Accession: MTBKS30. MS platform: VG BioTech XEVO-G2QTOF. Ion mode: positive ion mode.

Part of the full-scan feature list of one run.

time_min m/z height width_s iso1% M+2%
6.61 287.229 2.8e2 2 - -
6.61 269.223 2.5e2 1 - -
6.61 171.147 1.8e2 3 - -
6.61 485.254 1.8e2 3 - -
6.61 487.260 1.4e2 4 - -
6.61 749.378 1.4e2 1 - -
6.61 440.298 1.2e2 1 - -
6.61 423.290 5.8e2 3 36 -
6.61 465.225 5.4e2 3 36 -
6.61 466.235 2.5e2 2 - -
6.61 493.191 2.2e2 2 - -
6.61 135.116 1.8e2 3 - -
6.61 767.384 1.5e2 3 - -
6.61 513.194 1.4e2 2 - -
6.61 567.207 1.2e2 2 - -
6.62 407.284 2.9e2 2 - -
6.62 609.254 2.8e2 1 - -
6.62 295.204 2.2e2 2 - -
6.62 273.220 1.9e2 2 - -
6.62 102.034 1.9e2 3 - -
6.62 201.160 1.8e2 4 - -
6.62 447.222 1.7e2 3 - -
6.62 111.522 1.6e2 15 - -
6.62 471.259 4.5e2 2 - -
6.62 483.234 2.2e2 2 - -
6.62 297.223 1.5e2 1 - -
6.62 470.250 1.5e2 2 - -
6.62 503.262 1.2e2 2 - -
6.62 112.017 5.9e2 3 - -
6.62 158.965 4.1e2 2 - -
6.62 184.984 2.1e2 7 - -
6.62 567.229 1.8e2 3 - -
6.62 128.950 1.5e2 2 - -
6.62 689.345 1.4e2 3 - -
6.62 708.372 1.4e2 2 - -
6.63 267.173 5.1e2 2 - -
6.63 171.102 3.2e2 4 - -
6.63 486.294 2.0e2 3 - -
6.63 169.978 2.0e2 4 - -
6.63 255.208 1.6e2 3 - -
6.63 583.220 1.4e2 4 - -
6.63 199.169 1.2e2 16 - -
6.63 767.402 1.2e2 2 - -
6.63 452.257 3.5e2 2 - -
6.63 454.261 2.5e2 3 - -
6.64 259.205 7.1e2 3 - -
6.64 241.193 3.3e2 3 - -
6.64 285.184 2.9e2 4 - -
6.64 515.326 1.9e2 2 - -
6.64 513.187 1.6e2 3 - -
6.64 171.137 1.3e2 2 - -
6.64 271.238 1.3e2 3 - -
6.64 415.233 1.3e2 2 - -
6.64 507.214 3.1e2 2 53 -
6.64 365.149 2.8e2 2 - -
6.64 311.194 2.6e2 2 - -
6.64 553.239 2.6e2 2 - -
6.64 436.260 2.3e2 4 - -
6.64 363.121 1.6e2 3 - -
6.64 470.280 1.3e2 5 - -
6.65 472.270 3.1e2 7 - -
6.65 534.210 1.6e2 2 - -
6.65 516.326 1.3e2 3 - -
6.65 121.102 1.3e2 10 - -
6.65 283.168 6.7e2 4 - -
6.65 486.277 2.9e2 2 - -
6.65 569.236 2.4e2 2 - -
6.65 513.206 1.5e2 2 - -
6.66 486.285 4.6e2 3 37 -
6.66 514.316 3.4e2 3 - -
6.66 569.247 3.0e2 2 - -
6.66 472.288 2.3e2 1 - -
6.66 381.141 2.1e2 3 - -
6.66 149.132 2.0e2 5 - -
6.66 575.272 1.8e2 2 - -
6.66 488.308 1.6e2 6 - -
6.66 515.308 1.3e2 2 - -
6.66 287.237 6.8e2 6 - -
6.66 293.189 4.3e2 3 - -
6.66 417.246 2.4e2 2 - -
6.66 184.987 2.1e2 2 - -
6.66 121.098 2.0e2 4 - -
6.66 351.231 1.3e2 8 - -
6.66 588.329 1.3e2 4 - -
6.66 119.085 1.2e2 10 - -
6.67 609.264 7.2e2 2 - -
6.67 269.227 3.7e2 6 - -
6.67 184.983 1.8e2 8 - -
6.67 201.163 1.8e2 4 - -
6.67 235.205 3.4e2 2 - -
6.67 167.138 1.2e2 6 - -
6.68 504.287 5.0e2 10 51 -
6.68 530.307 1.2e2 8 - -
6.72 752.380 6.3e2 9 - -
6.72 442.311 4.2e2 9 - -
6.72 819.430 3.7e2 6 - -
6.72 125.094 3.5e2 6 - -
6.72 387.273 3.4e2 7 - -
6.72 127.039 2.9e2 11 - -
6.72 501.326 2.5e2 6 - -
6.74 707.363 1.3e2 13 - -
6.74 269.185 1.2e2 6 - -
6.77 532.319 3.2e2 10 - -
6.77 110.022 2.3e2 5 - -
6.77 256.210 1.5e2 8 - -
6.77 147.933 1.2e2 20 - -
6.78 203.178 3.2e2 7 - -
6.78 151.148 1.9e2 5 - -
6.78 509.223 1.6e2 16 - -
6.80 442.304 6.0e2 6 - -
6.80 406.286 5.7e2 6 - -
6.80 295.207 1.6e2 11 - -
6.82 455.276 6.3e2 6 - -
6.82 527.239 3.0e2 11 - -
6.82 273.233 1.8e2 8 - -
6.86 768.413 4.5e2 5 31 -
6.86 530.314 3.4e2 17 - -
6.86 971.519 2.6e2 11 - -
6.86 443.318 2.2e2 9 - -
6.86 293.189 1.9e2 11 - -
6.86 506.290 1.5e2 16 - -
6.88 515.238 5.4e2 7 - -
6.88 247.150 4.1e2 5 - -
6.88 526.217 3.4e2 12 - -
6.88 995.483 3.3e2 11 - -
6.88 107.086 3.0e2 7 - -
6.88 211.111 2.8e2 7 - -
6.88 571.341 1.7e2 9 - -
6.88 305.122 1.7e2 10 - -
6.88 266.152 1.7e2 12 - -
6.88 557.331 1.4e2 12 - -
6.91 506.241 6.1e2 7 - -
6.91 304.121 4.9e2 10 - -
6.91 1000.473 3.3e2 4 - -
6.91 263.142 3.3e2 14 - -
6.91 151.075 3.3e2 10 - -
6.91 1237.668 2.8e2 7 - -
6.91 499.254 2.3e2 10 - -
6.91 171.099 2.2e2 9 - -
6.91 557.318 1.9e2 8 - -
6.91 509.262 1.3e2 24 - -
6.93 990.548 4.7e2 8 - -
6.93 283.624 3.8e2 12 - -
6.93 247.145 3.1e2 15 - -
6.93 531.315 1.7e2 15 - -
6.93 142.126 1.2e2 18 - -
6.97 634.324 2.0e2 9 - -
6.99 996.502 3.1e2 8 59 -
6.99 483.233 2.0e2 6 - -
7.00 436.249 4.7e2 6 - -
7.00 424.292 1.4e2 8 - -
7.00 188.962 1.3e2 15 - -
7.00 571.330 1.2e2 6 - -
7.02 437.267 3.5e2 3 - -
7.02 309.194 1.2e2 4 - -
7.03 958.562 4.8e2 3 - -
7.03 455.279 2.9e2 6 - -
7.03 975.558 2.6e2 4 - -
7.03 472.269 2.5e2 5 - -
7.03 959.588 2.1e2 3 - -
7.03 958.592 1.5e2 4 - -
7.03 186.981 1.2e2 4 - -
7.04 517.337 4.1e2 3 - -
7.04 454.271 3.3e2 4 - -
7.04 130.966 1.7e2 10 - -
7.04 287.237 1.7e2 2 - -
7.04 127.039 1.5e2 3 - -
7.04 502.315 1.4e2 4 - -
7.04 158.001 1.3e2 4 - -
7.05 979.508 3.0e2 4 - -
7.05 470.262 3.0e2 2 - -
7.05 405.285 1.9e2 3 - -
7.05 539.263 1.8e2 3 - -
7.05 111.518 1.5e2 2 - -
7.05 521.261 1.4e2 3 - -
7.05 424.281 1.3e2 6 - -
7.05 514.314 3.1e2 12 - -
7.05 533.223 2.4e2 3 - -
7.06 365.143 2.1e2 3 - -
7.06 551.232 2.1e2 3 - -
7.07 443.317 2.8e2 3 - -
7.07 441.294 1.9e2 3 - -
7.07 177.053 1.4e2 4 - -
7.07 94.045 1.3e2 4 - -
7.07 525.232 3.7e2 3 - -
7.07 163.040 1.5e2 5 - -
7.08 158.961 5.4e2 26 - -
7.08 485.264 2.5e2 3 - -
7.08 283.176 2.1e2 4 - -
7.08 529.264 3.4e2 4 - -
7.08 433.244 2.7e2 8 - -
7.08 532.311 2.2e2 2 - -
7.08 533.212 2.0e2 7 - -
7.08 153.127 1.6e2 5 - -
7.08 546.288 1.5e2 1 - -
7.08 199.170 1.4e2 7 - -
7.08 211.168 1.4e2 6 - -
7.08 493.229 1.3e2 4 - -
7.08 112.521 1.2e2 2 - -
7.08 449.226 4.9e2 5 - -
7.08 110.020 2.9e2 6 - -
7.08 467.249 1.8e2 7 - -
7.08 113.017 1.6e2 16 - -
7.08 169.976 1.5e2 6 - -
7.09 449.233 5.2e2 6 - -
7.09 567.220 2.6e2 4 - -
7.09 142.122 1.7e2 3 - -
7.09 139.989 1.7e2 7 - -
7.09 188.957 1.6e2 10 - -
7.09 530.288 1.3e2 7 - -
7.11 486.290 3.7e2 2 44 -
7.12 975.554 3.4e2 4 70 -
7.12 511.249 3.1e2 5 - -
7.12 487.274 2.7e2 4 - -
7.12 275.624 2.1e2 5 - -
7.12 249.164 2.0e2 5 - -
7.12 312.199 1.9e2 5 - -
7.12 941.554 1.3e2 3 - -
7.12 523.222 1.1e2 6 - -
7.13 486.272 2.4e2 5 - -
7.13 531.313 1.6e2 5 - -
7.15 502.286 2.7e2 6 - -
7.15 305.130 2.4e2 6 - -
7.15 455.284 2.1e2 4 - -
7.15 113.060 1.9e2 6 - -
7.15 1015.490 1.5e2 7 - -
7.15 186.955 1.3e2 11 - -
7.15 128.950 1.3e2 3 - -
7.16 534.347 6.2e2 4 - -
7.16 417.242 4.4e2 4 - -
7.16 284.632 2.8e2 4 - -
7.16 293.188 1.6e2 6 - -
7.16 171.147 1.6e2 6 - -
7.16 533.325 1.5e2 8 - -
7.17 1015.518 3.3e2 5 - -
7.17 419.260 2.5e2 8 - -
7.17 419.245 1.9e2 2 - -
7.17 185.153 1.6e2 12 - -
7.17 510.230 1.2e2 7 - -
7.17 527.248 6.4e2 2 - -
7.17 506.312 6.0e2 5 - -
7.17 532.331 3.8e2 3 - -
7.17 284.615 2.2e2 3 - -
7.17 90.504 2.2e2 7 - -
7.17 535.366 1.2e2 4 - -
7.19 509.222 2.5e2 9 - -
7.19 169.977 1.3e2 12 - -
7.19 436.243 1.2e2 5 - -
7.19 265.157 4.6e2 4 - -
7.19 974.574 2.8e2 2 - -
7.19 139.985 1.6e2 11 - -
7.19 167.143 1.6e2 2 - -
7.19 465.230 1.2e2 10 - -
7.19 611.156 1.1e2 7 - -
7.20 483.228 2.0e2 4 - -
7.22 295.206 6.3e2 5 - -
7.22 976.465 5.5e2 6 39 -
7.22 416.224 4.5e2 5 - -
7.22 397.215 2.9e2 5 - -
7.22 469.257 2.8e2 9 - -
7.22 417.235 2.2e2 5 - -
7.22 263.146 2.2e2 6 - -
7.22 147.930 1.4e2 5 - -
7.25 515.316 5.1e2 8 - -
7.25 281.155 3.0e2 6 - -
7.25 254.090 2.8e2 4 - -
7.25 512.304 2.8e2 6 - -
7.25 269.186 1.8e2 7 - -
7.25 158.004 1.8e2 6 - -
7.25 102.034 1.8e2 9 - -
7.27 91.505 1.6e2 5 - -
7.27 125.097 1.5e2 7 - -
7.29 297.224 3.7e2 3 - -
7.30 139.989 1.7e2 2 - -
7.30 471.663 1.5e2 6 - -
7.30 942.321 1.2e2 3 - -
7.31 467.242 2.4e2 2 - -
7.31 297.221 2.3e2 3 - -
7.31 532.328 1.8e2 10 - -
7.31 251.197 1.7e2 3 - -
7.31 130.966 1.6e2 5 - -
7.31 490.320 1.3e2 5 - -
7.31 470.266 1.2e2 2 - -
7.31 453.271 2.5e2 2 - -
7.31 188.956 1.4e2 10 - -
7.31 90.506 2.7e2 9 - -
7.31 452.244 2.1e2 2 - -
7.31 112.520 1.9e2 5 - -
7.31 530.321 1.6e2 3 - -
7.32 186.953 1.8e2 5 - -
7.32 94.045 1.7e2 2 - -
7.32 199.173 1.4e2 5 - -
7.32 163.039 1.4e2 2 - -
7.32 102.033 1.7e2 1 - -
7.32 228.269 1.6e2 5 - -
7.33 469.243 1.7e2 6 - -
7.33 182.985 1.4e2 3 - -
7.34 110.021 2.1e2 6 - -
7.34 487.292 2.0e2 2 - -
7.34 199.168 1.6e2 6 - -
7.34 411.322 1.2e2 3 - -
7.34 130.048 1.2e2 3 - -
7.34 231.252 1.2e2 2 - -
7.34 283.170 6.4e2 6 - -
7.34 230.246 3.4e2 3 - -
7.34 500.229 2.1e2 2 - -
7.34 177.055 2.0e2 1 - -
7.34 149.932 1.6e2 17 - -
7.35 507.212 2.7e2 1 - -
7.35 544.291 1.6e2 4 - -
7.35 500.297 1.2e2 5 - -
7.35 441.296 1.2e2 9 - -
7.35 514.330 3.0e2 1 - -
7.36 265.162 1.9e2 5 - -
7.36 516.257 2.8e2 5 - -
7.36 469.264 2.6e2 6 - -
7.36 285.608 2.2e2 4 - -
7.36 269.186 2.1e2 7 - -
7.37 417.242 4.3e2 6 - -
7.37 294.193 2.8e2 6 - -
7.37 285.188 2.3e2 5 - -
7.37 1016.504 2.1e2 4 - -
7.37 517.251 1.6e2 7 - -
7.41 534.342 4.2e2 5 29 -
7.41 487.271 4.0e2 3 - -
7.41 305.130 3.0e2 7 - -
7.41 111.520 2.6e2 7 - -
7.41 942.551 1.9e2 6 - -
7.41 510.229 1.5e2 7 - -
7.41 283.615 1.2e2 5 - -
7.42 423.287 2.5e2 5 - -
7.42 295.226 2.1e2 6 - -
7.42 504.288 1.4e2 5 - -
7.43 265.158 6.6e2 3 - -
7.43 472.267 2.4e2 3 - -
7.43 959.550 1.6e2 5 - -
7.43 190.956 1.5e2 8 - -
7.45 509.231 6.7e2 4 - -
7.45 958.565 2.9e2 3 - -
7.45 130.967 1.5e2 5 - -
7.46 516.333 4.8e2 5 33 -
7.46 472.286 2.1e2 3 - -
7.46 223.094 2.1e2 2 - -
7.47 261.056 1.5e2 4 - -
7.47 245.076 1.5e2 3 - -
7.47 510.245 1.2e2 4 - -
7.47 128.948 1.2e2 7 - -
7.48 488.302 5.1e2 2 - -
7.48 182.960 1.6e2 3 - -
7.48 435.246 4.4e2 2 - -
7.48 265.162 3.5e2 2 - -
7.48 441.304 1.2e2 3 - -
7.48 199.987 1.2e2 5 - -
7.49 421.280 1.7e2 5 - -
7.49 186.953 1.3e2 2 - -
7.49 267.179 3.5e2 4 - -
7.49 455.276 2.5e2 2 - -
7.49 471.278 2.6e2 2 - -
7.49 387.186 1.7e2 1 - -
7.49 158.004 1.6e2 2 - -
7.49 94.046 1.3e2 3 - -
7.50 469.259 2.6e2 2 - -
7.50 433.232 1.7e2 2 - -
7.50 112.516 1.6e2 6 - -
7.50 195.993 1.6e2 2 - -
7.50 184.984 3.9e2 7 - -
7.50 537.248 3.4e2 4 - -
7.50 387.176 2.0e2 2 - -
7.50 265.156 2.0e2 1 - -
7.50 148.062 1.6e2 1 - -
7.51 519.240 2.7e2 5 - -
7.51 295.219 1.7e2 4 - -
7.51 199.170 1.5e2 4 - -
7.51 283.165 2.1e2 2 - -
7.51 437.258 1.7e2 2 - -
7.51 141.980 1.2e2 3 - -
7.54 111.520 3.6e2 9 - -
7.54 169.082 3.3e2 3 - -
7.54 436.263 1.6e2 4 - -
7.54 293.201 1.5e2 3 - -
7.54 530.316 1.4e2 3 - -
7.54 102.033 1.4e2 4 - -
7.54 213.184 1.2e2 4 - -
7.54 471.270 3.7e2 3 - -
7.54 532.302 3.7e2 3 - -
7.54 486.280 2.9e2 5 - -
7.54 90.502 2.4e2 3 - -
7.54 147.931 2.1e2 7 - -
7.54 504.296 1.6e2 5 - -
7.54 472.282 1.6e2 3 - -
7.54 488.288 1.3e2 4 - -
7.54 307.171 1.2e2 3 - -
7.54 128.951 1.2e2 7 - -
7.55 532.330 3.1e2 3 - -
7.55 507.221 2.8e2 3 - -
7.55 451.257 2.1e2 3 - -
7.55 469.249 2.1e2 4 - -
7.55 326.632 1.5e2 2 - -
7.55 508.215 1.4e2 2 - -
7.55 149.932 1.4e2 6 - -
